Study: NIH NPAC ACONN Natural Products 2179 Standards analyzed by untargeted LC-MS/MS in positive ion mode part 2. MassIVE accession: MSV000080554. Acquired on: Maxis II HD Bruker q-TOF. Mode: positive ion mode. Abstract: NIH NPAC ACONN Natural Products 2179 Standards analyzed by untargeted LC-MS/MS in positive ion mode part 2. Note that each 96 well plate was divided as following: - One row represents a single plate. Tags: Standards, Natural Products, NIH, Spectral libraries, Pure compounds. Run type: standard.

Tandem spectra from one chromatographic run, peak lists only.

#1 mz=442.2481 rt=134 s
m/z,norm. int.
85.027,7
97.029,4
107.086,5
109.064,7
123.117,3
127.041,5
173.134,5
189.127,5
191.145,6
232.174,3
233.158,7
250.180,11
251.165,5
262.182,9
280.192,51
281.195,9
412.236,5
442.245,100

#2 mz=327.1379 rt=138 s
m/z,norm. int.
146.059,7
186.928,4
188.927,10
213.102,10
240.089,11
241.098,17
242.100,5
255.046,4
255.112,24
256.120,6
268.084,3
269.092,6
283.107,7
284.114,4
297.086,25
312.111,90
313.113,14
327.136,100

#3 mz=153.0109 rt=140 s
m/z,norm. int.
74.929,9
78.996,34
88.991,8
90.941,8
97.007,100
101.016,16
104.996,17
109.010,23
110.017,26
118.015,12
120.026,11
123.012,11
127.003,7
132.016,8
139.001,9
140.980,33
141.016,34
141.989,11

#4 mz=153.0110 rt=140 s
m/z,norm. int.
78.996,36
79.020,21
90.980,6
92.945,6
97.008,100
100.008,4
101.014,25
104.995,21
108.992,7
109.013,9
110.022,9
118.018,7
123.007,11
123.978,6
124.982,6
140.980,24
141.017,30
141.983,6

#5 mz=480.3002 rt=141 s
m/z,norm. int.
84.080,5
119.084,2
142.123,4
147.118,5
169.104,3
187.148,4
211.151,3
217.063,4
229.159,4
257.154,6
275.168,3
318.072,5
416.281,9
421.227,3
462.286,90
463.292,35
464.226,3
480.299,100

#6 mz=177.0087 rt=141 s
m/z,norm. int.
77.993,4
86.003,22
86.993,12
87.996,6
95.010,100
96.007,33
97.004,10
104.014,50
105.012,11
108.995,4
116.006,30
117.004,17
117.999,17
125.010,8
126.010,9
127.007,4
146.008,8
147.008,5

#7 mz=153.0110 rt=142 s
m/z,norm. int.
74.928,9
78.996,67
87.898,8
88.994,18
97.007,100
101.013,35
101.132,8
104.994,31
106.975,17
108.991,8
110.021,20
118.018,31
122.969,17
123.007,10
123.975,10
139.000,16
140.981,58
141.016,12

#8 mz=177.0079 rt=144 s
m/z,norm. int.
77.989,5
86.003,35
86.995,15
87.996,7
89.038,12
95.009,100
96.006,34
97.004,9
104.014,44
105.013,16
116.007,16
117.003,14
118.000,10
125.011,12
126.010,16
145.031,5
147.007,7
149.059,7

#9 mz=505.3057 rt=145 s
m/z,norm. int.
89.037,5
105.070,7
117.033,10
137.064,7
145.030,64
146.033,7
147.044,5
147.119,6
149.061,15
173.141,6
177.057,100
189.997,5
243.099,5
284.206,6
302.072,5
339.110,12
461.328,5
505.305,55

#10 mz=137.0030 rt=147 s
m/z,norm. int.
76.997,9
77.986,16
81.007,4
86.005,18
86.993,87
87.994,11
93.098,3
95.010,100
95.999,85
99.007,7
100.995,9
104.014,64
107.002,7
113.019,6
116.007,13
118.952,4
118.993,5
125.009,3

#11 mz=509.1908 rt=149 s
m/z,norm. int.
97.029,31
204.068,22
219.018,41
237.028,100
255.038,37
264.078,45
270.049,32
271.052,25
285.071,28
287.072,34
293.074,23
302.053,20
346.115,42
365.080,21
383.104,70
392.221,24
456.244,41
474.255,29

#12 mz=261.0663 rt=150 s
m/z,norm. int.
98.978,18
128.986,10
137.061,9
146.999,11
179.000,16
188.020,11
197.014,13
205.020,13
206.026,27
222.059,12
223.029,21
224.035,38
225.039,8
237.030,10
241.040,21
242.046,100
243.032,8
257.067,11

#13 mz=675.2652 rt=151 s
m/z,norm. int.
123.043,17
137.024,8
154.986,9
219.008,8
239.099,6
259.175,9
265.067,7
271.126,9
294.104,7
327.191,7
333.957,10
349.128,100
350.138,11
402.215,6
404.137,6
409.105,7
429.054,7
616.084,7

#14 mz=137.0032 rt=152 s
m/z,norm. int.
77.987,9
78.993,5
86.003,30
86.992,59
87.928,7
87.997,11
93.934,4
95.010,100
95.956,5
95.999,93
97.001,8
99.006,7
103.938,4
104.014,62
105.011,6
107.985,4
116.005,14
120.966,5

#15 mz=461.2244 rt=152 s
m/z,norm. int.
79.020,100
105.069,7
107.087,7
135.116,14
145.103,6
161.132,10
173.134,9
197.079,7
255.176,6
283.173,8
288.179,7
301.180,26
319.191,29
320.198,6
329.172,11
337.201,8
347.181,7
365.196,20

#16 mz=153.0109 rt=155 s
m/z,norm. int.
78.998,33
79.020,11
87.904,6
88.965,7
88.991,15
90.981,12
97.007,100
101.014,18
106.973,8
110.019,33
115.020,13
118.981,8
122.970,7
123.010,17
139.002,18
140.980,18
141.018,23
141.990,7

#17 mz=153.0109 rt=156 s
m/z,norm. int.
74.931,20
78.998,27
94.983,7
97.007,100
101.015,18
104.997,29
105.965,7
108.993,9
109.014,10
110.020,6
118.017,27
120.022,5
122.969,17
123.007,16
139.004,5
140.984,29
141.016,15
141.987,20

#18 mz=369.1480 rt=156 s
m/z,norm. int.
137.060,3
231.092,5
247.086,6
248.095,11
258.080,6
259.087,12
275.083,8
276.090,19
286.072,8
287.081,15
288.090,4
291.112,7
303.078,5
304.084,23
319.108,100
320.111,11
336.113,3
369.147,21

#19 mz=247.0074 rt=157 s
m/z,norm. int.
90.903,17
99.001,5
105.070,5
108.915,11
125.002,26
126.929,5
140.996,21
143.012,46
143.984,41
153.894,36
159.007,100
168.919,36
168.993,26
171.905,62
186.928,77
187.002,67
189.914,16
204.933,7

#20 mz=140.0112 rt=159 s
m/z,norm. int.
78.995,14
79.020,4
80.992,4
82.994,6
88.991,11
92.987,7
94.975,7
97.008,88
99.003,100
100.009,12
106.953,8
117.017,5
122.977,3
124.964,23
125.981,8
126.981,10
131.992,5

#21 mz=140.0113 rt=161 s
m/z,norm. int.
76.962,35
78.997,42
80.989,24
87.990,33
88.996,19
91.971,15
97.008,100
97.995,21
99.002,86
99.995,15
101.005,20
106.957,18
108.999,22
117.016,16
124.966,41
125.005,22
125.973,73
127.952,23

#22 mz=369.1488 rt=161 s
m/z,norm. int.
137.060,3
233.070,3
247.085,3
248.097,10
259.088,10
260.094,5
276.088,11
277.093,4
287.083,6
288.091,6
291.103,3
302.106,7
304.085,12
319.060,4
319.108,100
320.114,15
351.135,4
369.145,25

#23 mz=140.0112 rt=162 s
m/z,norm. int.
76.959,16
78.994,45
80.992,52
89.990,14
93.981,12
94.970,11
97.008,83
99.003,100
101.994,22
108.970,28
110.007,27
110.986,32
117.013,22
118.991,11
119.011,19
122.997,18
124.965,31
125.972,20

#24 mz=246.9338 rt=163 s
m/z,norm. int.
90.904,16
97.008,7
99.002,9
125.000,17
126.924,10
127.992,6
140.996,13
143.013,44
143.984,31
153.895,34
159.007,100
168.920,24
168.991,17
171.904,68
171.982,5
186.928,73
187.002,64
189.917,17

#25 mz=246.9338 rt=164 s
m/z,norm. int.
90.904,31
97.007,6
108.902,10
125.002,18
125.970,9
140.997,20
143.012,50
143.982,40
153.894,28
159.008,90
168.917,32
168.995,23
171.905,79
171.984,8
186.929,100
187.002,65
189.913,13
204.937,6

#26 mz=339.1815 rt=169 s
m/z,norm. int.
121.107,7
135.084,7
140.931,7
145.893,6
149.066,10
155.982,6
166.874,7
182.903,12
201.036,7
203.044,10
215.065,12
215.985,7
217.125,6
251.066,6
251.105,8
279.064,6
317.077,10
339.179,100

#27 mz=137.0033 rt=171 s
m/z,norm. int.
76.996,8
77.985,43
80.014,6
86.001,44
86.992,86
87.928,19
88.005,4
90.003,4
95.009,100
95.999,75
97.004,16
99.004,5
104.014,77
105.009,6
109.989,8
116.010,7
118.992,10
125.010,8

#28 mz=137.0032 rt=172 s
m/z,norm. int.
74.965,3
76.998,12
77.987,29
86.002,20
86.992,69
87.985,5
95.009,100
95.058,4
95.998,59
97.002,16
100.000,3
101.086,3
103.987,4
104.015,52
105.008,3
107.992,4
109.987,3
134.977,3

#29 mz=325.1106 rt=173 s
m/z,norm. int.
113.023,52
115.055,29
159.005,19
186.927,33
189.071,21
190.076,25
191.087,40
194.073,25
209.098,33
218.072,26
219.081,65
223.075,41
237.090,100
247.076,71
248.082,18
265.086,83
293.082,49
325.108,22

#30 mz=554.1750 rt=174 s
m/z,norm. int.
113.024,46
119.049,6
147.043,31
164.025,9
170.995,8
173.029,100
182.036,45
190.043,5
207.019,17
212.085,6
215.026,5
219.018,11
223.079,5
233.035,7
270.066,16
279.074,14
385.115,5
537.125,6
